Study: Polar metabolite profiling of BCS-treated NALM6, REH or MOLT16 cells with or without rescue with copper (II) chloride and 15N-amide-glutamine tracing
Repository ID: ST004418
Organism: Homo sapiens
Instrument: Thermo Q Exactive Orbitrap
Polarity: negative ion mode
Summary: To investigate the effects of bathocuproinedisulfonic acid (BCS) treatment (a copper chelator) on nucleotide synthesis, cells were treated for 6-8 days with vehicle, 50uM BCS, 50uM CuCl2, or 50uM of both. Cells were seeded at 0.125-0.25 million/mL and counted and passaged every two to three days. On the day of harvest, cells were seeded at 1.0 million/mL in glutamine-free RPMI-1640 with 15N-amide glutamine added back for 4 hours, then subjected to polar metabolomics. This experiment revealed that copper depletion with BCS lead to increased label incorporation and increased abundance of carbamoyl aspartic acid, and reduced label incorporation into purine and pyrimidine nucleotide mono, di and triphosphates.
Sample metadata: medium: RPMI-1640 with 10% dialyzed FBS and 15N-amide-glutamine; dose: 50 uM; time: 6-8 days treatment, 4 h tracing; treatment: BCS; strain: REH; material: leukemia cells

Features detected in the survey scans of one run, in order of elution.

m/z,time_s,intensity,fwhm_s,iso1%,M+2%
571.016,433,2.1e5,12,-,-
742.990,433,2.0e5,6,-,-
377.037,433,1.9e5,6,-,-
381.031,433,1.8e5,12,-,-
507.018,433,1.6e5,9,-,-
185.988,433,1.5e5,25,-,-
523.076,433,1.4e5,13,-,-
291.054,434,2.6e5,8,-,-
288.976,434,2.5e5,9,-,-
463.085,434,1.9e5,13,-,-
285.073,434,1.4e5,7,-,-
207.052,434,1.3e6,12,-,-
177.042,434,1.1e6,50,-,-
217.036,434,9.8e5,12,-,-
169.063,434,4.4e5,13,-,-
203.038,434,3.9e5,9,-,-
752.972,434,3.0e5,6,-,-
284.042,434,2.5e5,13,-,-
324.066,434,2.5e5,13,-,-
189.042,434,2.3e5,12,-,-
313.105,434,2.3e5,12,-,-
112.014,434,2.2e5,16,-,-
363.018,434,2.0e5,30,-,-
311.053,434,1.7e5,10,-,-
413.067,434,1.7e5,13,-,-
91.250,434,1.5e5,10,-,-
227.203,434,1.5e5,4,-,-
348.030,434,1.4e5,13,-,-
475.055,434,1.4e5,13,-,-
465.101,435,2.5e5,13,-,-
579.001,435,2.1e5,12,-,-
395.046,435,1.6e5,15,-,-
153.068,436,1.1e6,15,-,-
367.990,436,1.1e6,12,-,-
366.996,436,9.9e5,12,-,-
378.989,436,7.8e5,11,14,-
333.047,436,7.1e5,12,-,-
245.031,436,4.3e5,14,-,-
439.046,436,4.2e5,12,-,-
109.042,436,3.7e5,20,-,-
364.042,436,3.3e5,12,-,-
133.042,436,3.1e5,16,-,-
319.049,436,3.1e5,11,-,-
336.066,436,3.1e5,12,-,-
389.013,436,2.7e5,11,-,-
257.031,436,2.1e5,13,-,-
203.057,436,2.0e5,12,-,-
147.058,436,1.6e5,12,-,-
511.076,436,1.6e5,10,-,-
326.064,436,1.5e5,10,-,-
273.026,436,1.5e5,10,-,-
377.073,436,1.4e5,12,-,-
237.062,436,1.4e5,12,-,-
413.084,437,2.1e5,13,-,-
365.172,437,1.4e5,10,-,-
394.938,437,2.2e6,3,-,-
159.012,437,1.8e6,10,-,-
275.980,437,1.6e6,9,-,-
122.993,437,1.3e6,6,-,-
273.977,437,1.2e6,3,-,-
812.920,437,9.1e5,6,-,-
303.975,437,8.9e5,3,-,-
594.980,437,6.7e5,3,20,-
394.931,437,6.6e5,4,-,-
395.171,437,6.2e5,6,-,-
416.948,437,6.2e5,3,-,-
153.993,437,5.8e5,9,-,-
398.957,437,5.7e5,3,-,-
342.095,437,5.5e5,13,-,-
231.990,437,4.6e5,4,-,-
774.961,437,4.4e5,9,-,-
261.981,437,4.4e5,3,-,-
398.968,437,4.3e5,3,-,-
137.037,437,4.2e5,20,-,-
154.964,437,4.1e5,9,-,-
278.984,437,3.3e5,6,-,-
115.061,437,3.0e5,19,-,-
125.026,437,3.0e5,56,-,-
689.026,437,2.7e5,4,-,-
183.079,437,2.6e5,15,-,-
377.054,437,2.6e5,11,-,-
185.970,437,2.5e5,9,-,-
347.044,437,2.4e5,12,-,-
221.031,437,2.3e5,6,-,-
149.037,437,2.2e5,12,-,-
122.009,437,2.2e5,9,-,-
150.069,437,2.0e5,12,-,-
262.989,437,1.9e5,7,-,-
286.057,437,1.7e5,10,-,-
568.983,437,1.6e5,4,-,-
148.996,437,1.4e5,7,-,-
275.041,438,7.5e5,14,10,-
364.973,438,3.5e5,12,-,-
389.054,438,1.8e5,11,-,-
364.809,438,1.7e5,6,-,-
432.062,438,1.5e5,13,-,-
444.966,438,1.5e5,12,-,-
141.021,438,2.0e6,15,-,-
335.063,438,2.0e6,13,-,-
121.001,438,1.8e6,13,-,-
